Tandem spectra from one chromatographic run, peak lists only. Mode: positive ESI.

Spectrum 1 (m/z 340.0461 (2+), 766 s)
55.0546	45
57.0338	44
57.0702	40
67.0543	34
69.0699	100
70.0732	32
81.0699	56
82.0733	19
83.0855	63
84.0889	29
93.0699	24
95.0855	51
96.0888	24
97.1012	40
98.1045	20
109.1012	22
121.1011	21
135.1168	19

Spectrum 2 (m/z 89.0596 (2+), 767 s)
58.0289	3
61.8519	3
63.3259	3
64.5795	3
65.1783	3
69.1662	2
72.0445	5
72.0808	6
73.7905	2
75.0306	2
87.0040	7
89.0597	100
91.6221	6
109.5097	3

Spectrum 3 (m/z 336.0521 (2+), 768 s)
50.9021	17
54.7769	18
58.2055	17
62.4814	18
71.0371	100
81.0697	25
95.2621	23
96.9953	20
99.7633	20
125.3590	22
128.5776	19
133.5861	22
154.9176	25
172.3245	19
182.8721	23
188.6891	20
244.5980	25
250.6960	26

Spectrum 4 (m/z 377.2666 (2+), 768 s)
58.0654	11
171.1491	100
243.0872	15

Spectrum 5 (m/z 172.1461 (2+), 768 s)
55.0545	5
56.0578	4
58.0654	100
59.0687	47
96.0807	9
97.0841	16
113.1072	4
114.1106	9
115.0947	5
137.1155	3
154.1418	12
155.1258	32

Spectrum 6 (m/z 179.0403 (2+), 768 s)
58.0654	34
59.0493	45
72.0807	52
92.0261	36
93.0700	34
95.0855	37
100.1120	40
109.1011	27
115.9806	27
121.1010	29
133.1012	51
134.0727	35
136.2986	25
151.0386	28
155.9332	100
161.0959	53
164.0401	41
183.4396	26

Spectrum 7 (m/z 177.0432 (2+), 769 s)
59.0493	20
60.0446	100
90.0171	5
90.0549	19
95.0856	5
107.0855	5
108.9697	5
119.0855	7
121.1011	6
131.0855	7
135.9264	25
138.9962	5
149.0232	9
153.9370	59
159.0804	6
159.1168	18
182.8459	5
183.5710	5

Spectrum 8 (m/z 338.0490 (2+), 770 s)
55.0545	48
57.0337	36
67.0543	84
69.0699	33
71.0370	97
71.0855	21
73.0341	24
81.0699	100
95.0855	38
124.1201	20
154.0863	30
181.0071	23
182.0816	45
183.0848	41
272.4273	20
289.3647	23
348.9299	20
354.6363	22

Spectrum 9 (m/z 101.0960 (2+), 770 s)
53.0025	6
55.0545	24
57.0701	100
59.0494	8
59.0606	4
60.0446	3

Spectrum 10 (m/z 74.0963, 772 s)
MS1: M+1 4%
74.0601	1
74.0964	100

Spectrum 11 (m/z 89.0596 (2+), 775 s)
50.4115	3
54.0628	2
58.0290	4
58.2590	3
58.3907	3
59.9008	2
68.8364	3
72.0444	6
84.7407	2
86.5735	3
87.0041	7
89.0597	100
96.0092	3
98.7047	3

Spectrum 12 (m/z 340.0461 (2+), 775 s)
55.0545	36
57.0338	19
59.0606	25
69.0699	100
70.0733	22
71.0370	35
71.0854	20
73.0340	22
81.0699	73
83.0855	73
84.0889	23
91.6228	35
95.0855	29
97.1012	22
121.1012	19
126.4010	18
227.0789	28
300.4474	19

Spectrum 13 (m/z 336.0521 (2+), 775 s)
68.5000	19
68.7469	20
71.0370	48
73.9100	19
74.5163	20
80.1746	23
85.0476	20
91.6219	100
95.1040	20
95.9988	20
120.0807	23
121.4647	24
142.4093	24
153.9751	30
170.4020	22
220.6004	23
296.5391	23
348.6439	33

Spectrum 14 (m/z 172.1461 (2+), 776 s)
55.0545	5
56.0579	3
58.0654	100
59.0624	6
59.0687	46
96.0807	8
97.0841	17
98.0964	8
101.0710	4
113.1072	4
114.0913	3
114.1106	8
115.0947	6
137.1153	3
154.1419	11
155.1258	31
157.1335	19

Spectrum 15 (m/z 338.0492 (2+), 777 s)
58.0654	20
71.0371	100
73.0341	31
101.3390	19
107.4519	19
123.0606	19
125.4554	18
129.1456	19
139.1161	17
169.4517	19
181.1004	19
182.0816	80
183.0847	34
241.9467	22
255.9582	20
303.8911	22
324.4503	21
347.7708	22

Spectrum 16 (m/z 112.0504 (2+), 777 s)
69.0448	3
94.0399	1
95.0239	8
112.0505	100

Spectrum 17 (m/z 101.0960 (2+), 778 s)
53.0025	5
55.0545	30
56.0579	7
57.0702	100
59.0494	6
59.0606	4
84.0889	27

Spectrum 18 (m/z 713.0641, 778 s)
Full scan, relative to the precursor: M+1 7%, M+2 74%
71.0371	19
88.0636	10
177.0435	89
179.0406	100
181.0375	23
283.0498	7
285.0470	15
287.0440	12
338.0498	5
340.0484	4

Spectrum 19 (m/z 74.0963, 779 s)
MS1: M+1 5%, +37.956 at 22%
74.0601	1
74.0964	100

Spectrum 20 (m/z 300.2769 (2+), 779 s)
58.0654	100
140.1434	51
263.7328	11
321.2754	8
347.2912	5
348.2861	6
460.4118	21
461.4147	4
486.4276	10

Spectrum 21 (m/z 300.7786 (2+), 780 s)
58.0654	100
59.0687	4
140.1434	45
141.1467	6
263.7328	8
264.2345	5
321.2755	7
347.2912	5
348.2860	5
460.4119	16
461.4148	8
486.4276	7
487.4307	4

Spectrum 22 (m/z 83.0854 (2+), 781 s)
53.0026	3
53.0389	3
55.0546	100
83.0855	11

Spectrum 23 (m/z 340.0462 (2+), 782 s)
59.0606	55
71.0371	67
73.0341	100
95.3153	50
97.2742	49
104.1909	52
113.2201	50
140.6704	53
162.0500	55
164.8172	52
175.5552	57
175.5947	59
179.0404	57
221.4509	65
297.0891	64
326.5587	60
344.8443	65
346.6550	67

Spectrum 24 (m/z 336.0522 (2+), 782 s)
57.9227	47
78.7824	50
81.6651	45
85.1048	47
91.6218	68
110.1756	50
115.8337	46
120.0810	100
137.2521	58
148.0464	59
179.2168	51
180.3779	58
180.8298	51
193.0532	52
226.6668	56
251.6682	49
323.8225	56
356.2253	63

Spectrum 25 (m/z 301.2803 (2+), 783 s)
58.0654	100
59.0687	12
140.1434	40
141.1467	16
264.2346	10
264.7361	3
321.2755	3
322.2790	4
347.2912	4
348.2914	4
349.2894	4
460.4119	5
461.4150	17
462.4181	5
487.4310	8

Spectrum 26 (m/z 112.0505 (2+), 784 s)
69.0448	3
94.0400	1
95.0240	8
112.0505	100

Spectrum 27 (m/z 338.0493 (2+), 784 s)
71.0371	100
71.0524	14
84.0843	13
85.0472	14
91.6208	16
95.8887	14
96.9953	13
154.0862	31
168.0453	15
182.0816	20
189.1773	15
194.7629	16
199.2366	14
205.3210	15
254.8698	15
274.9253	16
287.4447	14
352.3166	19

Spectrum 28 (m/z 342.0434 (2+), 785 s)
70.0652	100
86.0964	25
91.6222	7
98.0600	3
183.1493	11
211.1442	3
229.1544	99

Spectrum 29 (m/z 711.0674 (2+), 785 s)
71.0371	18
88.0637	7
177.0435	100
179.0405	67
181.0379	5
264.2689	8
283.0495	11
285.0464	15
336.0528	6
338.0501	5

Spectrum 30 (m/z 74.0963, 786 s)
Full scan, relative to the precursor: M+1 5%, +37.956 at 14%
74.0601	1
74.0964	100

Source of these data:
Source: Mus musculus
Acquired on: Thermo Exactive Plus Orbitrap
Time: 9 h
Method: HILIC, positive mode
Genotype: wild type
Material: bone marrow-derived macrophages
Treatment: cystine starvation
Sample: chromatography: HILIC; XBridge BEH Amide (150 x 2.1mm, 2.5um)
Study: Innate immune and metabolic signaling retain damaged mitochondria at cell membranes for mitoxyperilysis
